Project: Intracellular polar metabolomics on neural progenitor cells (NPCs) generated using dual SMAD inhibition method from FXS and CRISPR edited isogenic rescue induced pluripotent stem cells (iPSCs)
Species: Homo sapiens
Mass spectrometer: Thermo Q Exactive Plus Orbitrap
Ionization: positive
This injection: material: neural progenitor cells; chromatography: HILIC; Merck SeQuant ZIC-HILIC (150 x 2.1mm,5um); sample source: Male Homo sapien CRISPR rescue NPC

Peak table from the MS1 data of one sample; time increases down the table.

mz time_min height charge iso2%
520.508 2.07 7.0e5 - -
177.112 2.07 6.8e5 - -
731.605 2.07 4.9e5 - -
193.143 2.07 4.8e5 - -
210.170 2.07 4.2e5 - -
675.543 2.07 3.3e5 - -
254.196 2.07 3.2e5 - -
78.175 2.07 2.5e5 - -
241.178 2.09 7.0e5 - -
241.164 2.09 6.9e5 - -
502.292 2.09 4.4e5 - -
205.155 2.09 4.2e5 - -
331.204 2.09 3.3e5 - -
641.390 2.09 2.9e5 - -
401.159 2.09 2.8e5 - -
161.128 2.09 2.7e5 - -
89.060 2.12 5.4e5 - -
916.567 2.12 4.9e5 - -
829.518 2.12 4.6e5 - -
478.785 2.12 4.5e5 - -
480.308 2.12 4.3e5 - -
619.377 2.12 3.5e5 - -
456.772 2.14 6.6e5 2 -
84.551 2.14 6.4e5 - -
674.748 2.14 6.2e5 - -
566.345 2.14 5.9e5 - -
533.340 2.14 4.0e5 - -
689.424 2.14 4.0e5 - -
414.761 2.14 3.5e5 - -
86.997 2.17 7.0e5 - -
785.492 2.17 7.0e5 - -
659.738 2.17 6.9e5 3 -
631.391 2.17 6.8e5 - -
697.440 2.17 5.9e5 - -
499.312 2.17 5.6e5 - -
653.414 2.17 4.8e5 - -
801.387 2.17 4.5e5 - -
587.699 2.17 4.5e5 - -
845.413 2.17 4.4e5 - -
526.332 2.17 4.4e5 - -
873.544 2.17 4.1e5 - -
84.606 2.17 3.8e5 - -
761.392 2.17 3.1e5 - -
889.439 2.17 3.0e5 - -
555.352 2.17 2.9e5 - -
664.397 2.19 7.0e5 - -
368.719 2.19 6.2e5 - -
560.328 2.19 5.9e5 - -
751.946 2.19 5.8e5 2 -
580.686 2.19 4.5e5 - -
87.053 2.19 4.0e5 - -
959.079 2.19 3.8e5 2 -
482.306 2.19 3.8e5 - -
708.928 2.19 3.8e5 - -
81.825 2.19 2.7e5 - -
89.387 2.21 6.6e5 - -
74.823 2.21 5.9e5 - -
813.683 2.21 5.5e5 - -
82.161 2.21 5.4e5 - -
79.715 2.21 5.4e5 - -
89.443 2.21 4.9e5 - -
492.968 2.21 4.3e5 - -
684.202 2.21 4.2e5 1 -
675.083 2.21 4.2e5 - -
91.833 2.21 4.1e5 - -
510.818 2.21 3.8e5 - -
377.734 2.21 3.8e5 - -
94.279 2.21 3.1e5 - -
548.346 2.21 3.1e5 - -
504.319 2.21 3.0e5 - -
89.498 2.21 2.8e5 - -
270.191 2.24 6.7e5 - -
72.265 2.24 6.0e5 - -
72.377 2.24 5.5e5 - -
74.711 2.24 5.4e5 - -
469.628 2.24 5.2e5 - -
729.935 2.24 5.0e5 - -
460.293 2.24 4.3e5 - -
796.479 2.24 4.1e5 - -
674.886 2.24 3.3e5 - -
717.369 2.24 3.2e5 - -
516.303 2.24 3.2e5 - -
718.912 2.24 2.8e5 - -
245.113 2.24 2.2e5 - -
707.920 2.26 6.6e5 2 -
573.024 2.26 5.1e5 - -
718.941 2.26 4.2e5 - -
713.335 2.26 3.6e5 - -
773.960 2.26 3.3e5 2 -
704.885 2.26 2.8e5 - -
653.375 2.26 2.4e5 - -
739.118 2.28 4.5e5 - -
226.180 2.28 4.4e5 - -
696.899 2.28 4.0e5 - -
477.959 2.28 4.0e5 3 -
758.221 2.28 2.3e5 - -
452.277 2.31 6.4e5 2 -
752.785 2.31 4.9e5 - -
781.802 2.31 3.2e5 3 -
724.444 2.33 6.5e5 3 -
620.369 2.33 6.3e5 - -
509.803 2.33 5.7e5 2 -
492.634 2.33 5.6e5 - -
753.795 2.33 5.0e5 3 -
812.494 2.33 4.2e5 - -
737.775 2.33 4.1e5 3 -
682.873 2.33 4.1e5 - -
748.912 2.33 3.5e5 - -
770.925 2.33 3.0e5 - -
389.257 2.33 3.0e5 - -
487.789 2.33 2.2e5 - -
709.768 2.36 5.8e5 3 -
768.469 2.36 5.7e5 3 -
783.145 2.36 5.0e5 - -
798.155 2.36 4.9e5 3 -
723.099 2.36 4.7e5 3 -
695.092 2.36 4.4e5 - -
783.814 2.36 4.3e5 - -
693.749 2.36 3.5e5 3 -
739.787 2.36 3.4e5 - -
767.126 2.36 3.1e5 - -
638.847 2.36 3.0e5 - -
680.752 2.38 4.2e5 - -
657.384 2.38 2.5e5 - -
681.086 2.38 2.1e5 - -
578.339 2.40 4.0e5 - -
812.829 2.40 4.0e5 - -
660.859 2.40 3.0e5 - -
430.264 2.40 2.9e5 - -
558.248 2.40 2.8e5 - -
622.364 2.40 2.6e5 - -
504.301 2.40 2.5e5 - -
196.097 2.40 2.0e5 - -
490.285 2.43 6.1e5 - -
446.259 2.43 5.7e5 - -
192.159 2.43 5.1e5 - -
534.312 2.43 4.7e5 - -
416.249 2.43 4.5e5 - -
460.275 2.43 4.2e5 - -
388.393 2.43 1.8e5 - -
402.233 2.45 4.4e5 - -
174.149 2.45 1.9e5 - -
813.619 2.45 1.5e5 - -
91.055 2.47 3.5e5 - -
521.512 2.47 2.0e5 - -
737.363 2.47 1.2e5 - -
798.539 2.52 1.4e5 - -
247.166 2.55 5.3e5 - -
192.138 2.55 2.9e5 - -
186.058 2.55 1.4e5 - -
211.180 2.55 9.5e4 - -
520.508 2.57 5.7e5 - -
212.118 2.57 2.5e5 - -
161.165 2.57 1.7e5 - -
127.032 2.57 1.5e5 - -
204.138 2.57 1.4e5 - -
560.328 2.57 1.3e5 - -
525.230 2.57 1.1e5 - -
257.149 2.57 9.8e4 - -
237.196 2.59 2.2e5 - -
136.056 2.59 1.1e5 - -
144.113 2.59 9.6e4 - -
181.026 2.62 4.2e5 - -
158.081 2.62 3.4e5 - -
207.017 2.62 1.2e5 - -
180.129 2.62 1.2e5 - -
146.165 2.62 1.1e5 - -
149.023 2.64 2.7e5 - -
629.314 2.64 1.5e5 - -
227.175 2.64 1.2e5 - -
101.071 2.64 1.1e5 - -
214.107 2.64 9.0e4 - -
130.050 2.66 1.1e5 - -
239.102 2.66 9.6e4 - -
137.071 2.69 2.3e5 - -
198.076 2.69 1.4e5 - -
136.067 2.69 1.4e5 - -
178.132 2.69 1.0e5 - -
132.121 2.69 9.8e4 - -
208.097 2.69 9.8e4 - -
138.091 2.71 3.9e5 - -
136.076 2.71 1.1e5 - -
128.118 2.71 9.2e4 - -
168.102 2.71 8.7e4 - -
251.102 2.71 8.6e4 - -
91.054 2.74 4.5e5 - -
124.039 2.74 1.8e5 - -
83.082 2.74 1.7e5 - -
546.488 2.74 1.2e5 - -
126.066 2.74 1.1e5 - -
200.184 2.74 1.0e5 - -
226.107 2.74 9.6e4 - -
134.095 2.74 8.8e4 - -
230.150 2.74 8.7e4 - -
824.483 2.74 6.6e4 - -
240.268 2.76 1.9e5 - -
332.310 2.78 5.3e5 - -
332.304 2.78 1.6e5 - -
832.239 2.78 1.0e5 - -
168.123 2.81 1.1e5 - -
